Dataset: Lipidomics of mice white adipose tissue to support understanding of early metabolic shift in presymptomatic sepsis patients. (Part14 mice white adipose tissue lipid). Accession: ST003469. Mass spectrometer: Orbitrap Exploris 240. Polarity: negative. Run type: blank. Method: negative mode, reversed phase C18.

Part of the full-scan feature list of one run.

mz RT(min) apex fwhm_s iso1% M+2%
221.889 4.01 2.1e5 214 - -
444.106 4.02 4.7e5 5 22 94
219.892 4.02 2.1e5 215 - -
448.099 4.02 1.6e5 5 21 10
412.192 4.03 7.5e4 5 43 -
454.134 4.03 7.5e4 6 49 89
383.189 4.03 5.7e4 5 - -
212.911 4.04 7.4e4 5 - -
225.798 4.04 6.0e4 30 - -
720.002 4.13 6.7e4 3 39 -
718.005 4.13 5.8e4 3 - -
753.963 4.35 6.5e4 7 - -
763.992 4.36 2.0e5 8 60 94
755.096 4.36 1.6e5 7 54 -
774.021 4.36 1.2e5 8 72 66
755.961 4.37 7.6e4 7 53 55
757.096 4.39 7.1e4 8 - -
212.911 4.44 5.9e4 3 - -
884.053 4.76 5.5e5 5 67 50
803.196 4.76 1.5e5 7 81 65
902.112 4.76 8.5e4 5 73 62
882.055 4.77 4.6e5 5 75 -
873.159 4.77 3.7e5 5 77 62
892.084 4.77 3.2e5 5 76 96
920.030 4.77 1.0e5 5 74 70
918.033 4.77 6.5e4 5 85 -
212.911 4.93 7.2e4 4 - -
792.023 5.42 7.3e4 5 54 102
840.008 5.69 1.4e5 10 65 -
839.011 5.71 8.4e4 10 - -
829.115 5.71 7.3e4 9 - -
829.980 5.71 6.3e4 9 64 77
842.007 5.75 6.7e4 11 67 -
838.011 5.77 1.3e5 10 - -
848.040 5.77 6.6e4 10 76 -
249.978 6.00 7.8e5 3 8 -
239.949 6.00 4.8e5 3 - -
225.897 6.00 4.5e5 3 - -
352.853 6.00 2.0e5 3 - -
205.988 6.00 1.7e5 3 - -
231.931 6.00 1.6e5 3 - -
227.894 6.00 1.4e5 3 - -
241.946 6.00 1.3e5 3 - -
219.863 6.00 7.4e4 165 - -
262.857 6.00 6.5e4 3 - -
212.911 6.00 6.3e4 5 - -
204.980 6.00 6.0e4 3 - -
361.889 6.00 5.9e4 3 - -
828.561 6.06 1.7e5 7 46 13
877.214 6.14 1.2e5 9 - -
958.072 6.15 3.9e5 7 74 54
879.214 6.15 1.1e5 6 46 -
878.215 6.15 1.1e5 7 - -
994.048 6.15 6.7e4 6 96 78
947.178 6.16 2.0e5 7 88 79
966.103 6.16 1.9e5 7 86 100
956.074 6.17 3.0e5 7 79 -
753.541 6.32 7.3e4 10 53 -
275.824 6.43 9.9e4 28 - -
808.533 6.54 9.1e4 8 53 -
576.239 6.54 7.2e4 7 - -
740.546 6.55 1.1e6 7 44 11
203.082 6.55 7.0e4 11 - -
870.503 6.55 6.6e4 5 40 -
557.227 6.56 2.6e5 7 32 11
563.262 6.56 2.2e5 7 35 51
252.927 6.56 6.1e4 35 - -
491.359 6.56 5.8e4 7 - -
553.233 6.57 8.1e5 7 31 90
739.539 6.57 7.2e4 7 - -
594.123 6.57 7.0e4 11 57 -
430.860 6.57 5.9e4 26 - -
607.269 6.59 6.0e4 7 - -
597.240 6.60 6.8e4 8 52 99
265.850 6.81 7.8e4 550 - -
850.624 6.98 9.0e4 9 61 -
782.637 6.99 8.3e5 9 46 14
212.911 7.05 6.5e4 12 - -
220.845 7.34 6.4e4 28 - -
482.811 7.51 6.4e4 89 - -
339.916 7.57 9.9e4 134 - -
914.029 7.57 6.5e4 14 - -
489.829 7.65 1.1e5 751 - -
225.799 7.68 7.0e4 7 - -
341.913 7.90 1.0e5 134 - -
1030.092 8.03 1.9e5 9 89 -
1034.089 8.03 1.7e5 8 - -
951.232 8.04 1.1e5 10 - -
1021.197 8.05 1.4e5 9 89 90
1032.090 8.06 2.6e5 8 71 -
1042.120 8.06 1.5e5 10 67 42
1040.122 8.06 1.3e5 10 99 -
223.839 8.06 1.2e5 754 - -
1035.088 8.06 1.1e5 7 65 -
952.234 8.08 8.9e4 9 85 -
607.328 8.09 7.2e4 19 - -
349.944 8.10 1.0e5 304 - -
799.610 8.12 4.1e5 10 - -
796.597 8.12 2.1e5 10 - -
849.565 8.12 6.6e4 9 57 -
219.845 8.13 7.9e5 765 - -
229.874 8.13 2.0e5 710 - -
239.903 8.13 9.9e4 174 - -
351.941 8.13 7.1e4 59 - -
315.965 8.13 6.2e4 20 - -
996.553 8.13 6.2e4 10 - -
865.591 8.15 3.6e5 9 44 15
616.224 8.15 1.1e5 23 - -
787.575 8.15 1.1e5 9 56 48
1063.537 8.15 6.5e4 9 62 -
988.530 8.15 5.8e4 10 50 -
797.603 8.16 3.3e6 10 48 -
221.842 8.16 4.9e5 767 - -
927.561 8.16 2.1e5 10 51 -
933.577 8.16 1.0e5 10 43 -
800.613 8.16 1.0e5 9 - -
283.856 8.16 8.5e4 31 - -
618.221 8.16 7.1e4 25 57 -
626.253 8.16 6.7e4 12 - -
313.968 8.17 1.8e5 89 - -
305.936 8.17 1.5e5 363 - -
995.548 8.17 1.2e5 9 - -
273.827 8.17 9.3e4 355 - -
307.935 8.17 6.2e4 10 - -
285.853 8.17 5.7e4 29 - -
303.939 8.21 2.3e5 425 - -
234.761 8.40 6.7e4 50 - -
433.871 8.56 7.8e4 420 - -
709.551 8.74 1.6e5 9 - -
710.555 8.78 6.6e4 11 - -
618.786 9.10 6.3e4 29 - -
311.169 9.12 4.2e5 13 18 -
209.834 9.12 2.7e5 736 - -
421.226 9.12 1.6e5 9 - -
265.148 9.12 1.1e5 10 - -
293.179 9.12 6.5e4 11 - -
325.184 9.13 4.5e5 12 21 -
339.200 9.13 2.5e5 13 25 -
297.153 9.13 1.9e5 11 23 -
308.908 9.13 1.0e5 652 - -
491.359 9.13 7.2e4 10 38 -
427.858 9.13 7.0e4 26 - -
207.837 9.14 7.5e5 736 - -
217.866 9.14 3.6e5 744 - -
201.802 9.14 1.2e5 394 - -
215.868 9.15 5.4e5 751 - -
229.920 9.15 3.3e5 696 - -
440.889 9.15 2.5e5 610 - -
372.901 9.15 1.9e5 593 - -
508.876 9.15 1.4e5 392 - -
638.833 9.15 9.6e4 58 - -
288.936 9.16 2.1e5 762 - -
706.821 9.16 6.1e4 13 - -
570.846 9.17 1.4e5 360 - -
205.840 9.18 7.1e5 714 - -
255.822 9.19 2.0e5 765 - -
257.819 9.21 2.1e5 743 - -
231.917 9.22 2.1e5 678 - -
619.787 9.38 7.1e4 118 - -
232.764 9.39 7.4e4 15 - -
248.900 9.42 1.0e5 428 - -
557.816 9.62 6.5e4 121 - -
234.761 9.66 5.7e4 101 - -
456.862 9.73 7.3e4 71 - -
339.916 10.11 1.0e5 234 - -
294.885 10.26 1.1e5 399 - -
351.941 10.44 6.5e4 91 - -
1114.141 10.48 8.8e4 9 - -
1104.112 10.50 1.3e5 11 86 -
1095.216 10.50 8.1e4 10 85 87
1117.140 10.50 7.1e4 11 77 -
1106.110 10.52 1.7e5 11 76 68
1116.139 10.53 9.8e4 10 - -
1115.141 10.53 8.3e4 10 - -
305.936 10.70 1.4e5 239 - -
349.944 10.70 1.0e5 246 - -
303.939 11.34 2.2e5 248 - -
212.911 11.63 1.0e5 3 - -
225.798 11.63 8.6e4 4 - -
212.911 12.13 6.9e4 12 - -
341.913 12.16 1.0e5 231 - -
263.852 12.25 5.9e4 30 - -
230.843 12.26 6.5e4 27 - -
430.860 12.58 5.9e4 13 - -
321.904 12.67 1.1e5 763 - -
228.846 12.68 9.2e4 300 - -
225.798 12.71 7.4e4 3 - -
212.911 12.75 7.8e4 3 - -
550.798 12.89 6.1e4 50 55 -
259.816 13.03 7.5e4 237 - -
326.188 13.08 8.3e4 13 - -
218.817 13.09 1.1e5 182 - -
220.814 13.14 9.6e4 183 - -
299.866 13.15 1.5e5 215 - -
297.869 13.16 1.6e5 280 - -
456.132 13.17 8.2e4 22 - -
1203.136 13.17 7.4e4 5 - -
576.174 13.17 7.3e4 39 - -
522.195 13.18 8.2e4 26 - -
1117.263 13.18 8.2e4 3 80 -
1198.188 13.18 8.1e4 3 91 83
1216.104 13.18 7.6e4 3 89 102
1180.128 13.19 6.7e5 4 80 75
1178.130 13.19 4.3e5 4 107 -
1188.159 13.19 3.3e5 4 81 105
1099.271 13.19 3.1e5 4 89 88
1169.238 13.19 2.5e5 5 95 73
608.192 13.19 1.3e5 44 - -
503.140 13.19 1.0e5 23 - -
496.103 13.19 1.0e5 29 - -
1089.243 13.19 9.9e4 4 82 109
203.074 13.19 9.6e4 23 - -
495.108 13.19 7.6e4 25 - -
1116.260 13.19 6.2e4 4 - -
263.889 13.20 2.2e5 530 - -
493.242 13.22 2.7e5 29 29 -
1167.258 13.22 9.9e4 4 68 -
514.164 13.22 6.6e4 20 - -
273.918 13.22 5.9e4 5 - -
492.109 13.23 3.0e5 27 27 92
504.135 13.23 2.5e5 31 - -
607.328 13.24 1.2e5 27 - -
261.892 13.25 3.7e5 433 - -
606.195 13.25 1.2e5 47 - -
498.847 13.26 6.7e4 20 - -
506.132 13.26 6.6e4 12 - -
502.137 13.27 3.6e5 29 - -
512.166 13.27 1.6e5 26 41 -
259.934 13.27 9.5e4 293 - -
310.931 13.28 2.7e5 416 - -
505.137 13.29 7.1e4 19 - -
544.184 13.29 5.8e4 36 - -
616.224 13.31 2.5e5 50 - -
346.881 13.31 7.3e4 24 - -
730.178 13.31 6.2e4 27 - -
618.221 13.32 1.9e5 47 - -
626.252 13.32 1.2e5 37 - -
223.886 13.32 9.3e4 48 - -
584.206 13.32 5.8e4 21 - -
344.885 13.34 6.1e4 35 - -
747.384 13.35 2.7e5 3 38 92
757.413 13.35 1.3e5 3 - -
574.177 13.35 1.0e5 32 39 -
751.380 13.35 8.3e4 3 - -
770.391 13.35 5.9e4 3 - -
242.943 13.36 4.3e5 899 - -
491.359 13.36 2.2e5 39 - -
609.557 13.36 1.8e5 12 44 -
446.102 13.36 1.7e5 43 - -
307.898 13.36 6.9e4 54 - -
743.138 13.36 6.2e4 9 - -
759.411 13.36 5.9e4 5 - -
202.079 13.37 7.0e5 25 - -
416.074 13.37 2.2e5 33 - -
626.547 13.37 1.2e5 12 36 -
203.087 13.39 2.9e5 24 - -
420.068 13.39 6.4e4 34 - -
576.863 13.40 9.5e4 115 - -
492.361 13.40 7.4e4 30 - -
418.071 13.41 1.9e5 31 - -
444.105 13.42 1.7e5 41 27 -
599.528 13.42 7.3e4 11 - -
448.099 13.42 6.5e4 37 - -
644.850 13.45 6.9e4 94 - -
692.340 13.47 1.2e5 4 - -
420.841 13.47 9.8e4 283 - -
617.226 13.48 1.1e5 49 - -
203.082 13.49 8.7e4 27 - -
232.915 13.52 8.2e4 78 - -
300.902 13.54 7.7e4 61 - -
1119.145 13.56 6.0e4 3 99 -
1122.142 13.57 5.7e4 3 - -
394.891 13.58 7.3e4 138 - -
619.223 13.58 7.0e4 45 - -
314.079 13.61 6.7e4 10 - -
1254.147 13.62 5.5e5 4 83 67
1252.149 13.62 3.1e5 4 124 -
1173.290 13.62 2.7e5 4 114 101
1262.178 13.62 2.4e5 4 120 -
1243.260 13.62 1.9e5 4 98 92
1163.261 13.62 8.9e4 3 112 -
1191.279 13.62 8.8e4 5 69 65
1241.277 13.62 7.8e4 4 110 -
1190.280 13.62 7.0e4 3 - -
1277.155 13.62 6.2e4 3 105 -
242.898 13.68 1.3e5 287 - -
301.863 13.76 5.9e4 20 - -
690.261 13.85 6.1e4 55 - -
737.593 13.89 6.8e4 11 - -
1328.167 13.94 4.4e5 3 79 72
1326.169 13.94 2.3e5 4 118 -
1337.197 13.94 2.1e5 4 129 85
1336.197 13.94 1.5e5 4 - -
1247.310 13.94 1.5e5 4 124 -
1317.280 13.94 1.2e5 4 114 -
1239.279 13.94 7.7e4 3 - -
1315.293 13.94 6.1e4 3 94 -
1237.280 13.94 5.9e4 3 83 -
1351.169 13.95 7.1e4 3 76 46
1194.161 13.98 7.0e4 3 71 53
637.589 14.05 9.3e4 7 37 -
720.371 14.09 9.9e4 3 40 -
688.263 14.17 6.8e4 73 - -
1402.186 14.21 2.9e5 4 93 79
1401.187 14.21 2.0e5 4 - -
1412.216 14.21 1.8e5 4 85 60
1400.187 14.21 1.4e5 4 - -
1391.299 14.21 1.0e5 3 86 75
1410.218 14.21 1.0e5 4 115 -
1321.328 14.22 9.2e4 4 131 -
756.372 14.28 6.0e4 7 54 107
581.562 14.34 6.6e4 3 34 -
327.921 14.34 6.2e4 293 - -
1476.205 14.45 1.8e5 4 94 89
1486.233 14.45 1.1e5 5 66 52
1474.207 14.45 8.7e4 4 132 -
1395.345 14.45 7.8e4 4 119 -
436.877 14.45 6.4e4 262 - -
1485.235 14.46 7.2e4 4 - -
339.916 14.47 5.8e4 61 - -
244.895 14.53 8.1e4 296 - -
341.913 14.53 5.8e4 79 - -
748.402 14.60 8.8e4 4 34 -
730.309 14.75 8.4e4 71 - -
732.308 14.76 6.4e4 78 - -
786.400 14.77 7.7e4 3 39 -
609.593 14.84 1.3e5 4 37 -
756.671 14.92 6.1e4 6 44 -
768.708 15.51 6.5e4 9 - -
796.740 15.89 6.8e4 8 72 -
572.852 16.20 6.2e4 135 - -
582.880 16.82 1.1e5 181 - -
410.812 16.82 6.4e4 55 - -
877.662 16.83 9.8e4 5 55 29
352.912 16.83 5.9e4 162 - -
514.893 16.84 1.6e5 206 - -
446.905 16.84 1.5e5 310 - -
377.273 16.84 1.3e5 53 - -
609.557 16.84 6.9e4 6 - -
226.966 16.85 1.7e5 316 - -
491.359 16.85 1.6e5 9 - -
920.711 16.85 9.5e4 7 40 -
650.867 16.85 8.6e4 96 - -
329.085 16.85 7.1e4 7 - -
504.864 16.85 6.4e4 97 - -
378.918 16.86 2.5e5 321 - -
368.889 16.86 9.9e4 293 - -
395.908 16.86 7.8e4 286 - -
718.855 16.87 7.4e4 26 - -
919.708 16.88 1.1e5 7 - -
310.905 16.88 8.6e4 13 - -
349.944 17.04 5.7e4 50 - -
430.928 17.28 6.4e4 153 - -
522.195 17.36 6.5e4 48 - -
305.936 17.75 9.4e4 213 - -
265.148 18.24 9.0e4 178 - -
297.153 18.59 1.7e5 329 - -
379.156 18.83 9.9e4 220 - -
271.921 19.09 1.2e5 333 - -
312.172 19.11 7.9e4 188 - -
223.985 19.19 5.8e4 114 - -
291.200 19.24 6.2e4 105 - -
228.903 19.25 6.8e4 105 - -
303.939 19.28 1.4e5 246 - -
298.887 19.30 6.9e4 77 - -
340.203 19.35 6.5e4 53 - -
421.226 19.39 1.4e5 243 - -
393.171 19.39 1.1e5 219 - -
277.184 19.39 9.1e4 168 - -
407.187 19.39 6.7e4 177 - -
461.159 19.39 6.5e4 103 - -
609.557 19.39 5.7e4 13 42 -
326.188 19.40 9.0e4 252 - -
544.185 19.54 1.2e5 80 - -
546.182 19.54 6.3e4 118 - -
230.900 19.67 5.7e4 10 - -
459.884 19.88 8.3e4 102 - -
323.909 19.89 1.2e5 183 - -
391.897 20.00 8.1e4 119 - -
364.877 20.10 7.4e4 123 - -
526.855 20.12 6.8e4 79 - -
394.891 20.18 1.1e5 5 - -
326.903 20.18 8.4e4 3 - -
497.847 20.24 6.9e4 51 - -
374.906 20.36 2.2e5 127 - -
255.922 20.37 7.9e4 124 - -
527.872 20.46 8.0e4 127 - -
281.950 20.46 6.9e4 35 - -
456.878 20.50 6.2e4 44 - -
663.846 20.52 7.8e4 84 - -
595.859 20.54 1.0e5 99 - -
265.951 20.57 2.3e5 167 - -
361.872 20.58 6.6e4 43 - -
469.913 20.59 1.4e5 104 - -
429.860 20.63 8.9e4 36 - -
537.901 20.66 1.3e5 110 - -
333.938 20.67 2.5e5 148 - -
401.925 20.70 1.6e5 150 - -
240.929 20.74 1.1e5 131 - -
212.911 20.75 1.3e5 73 - -
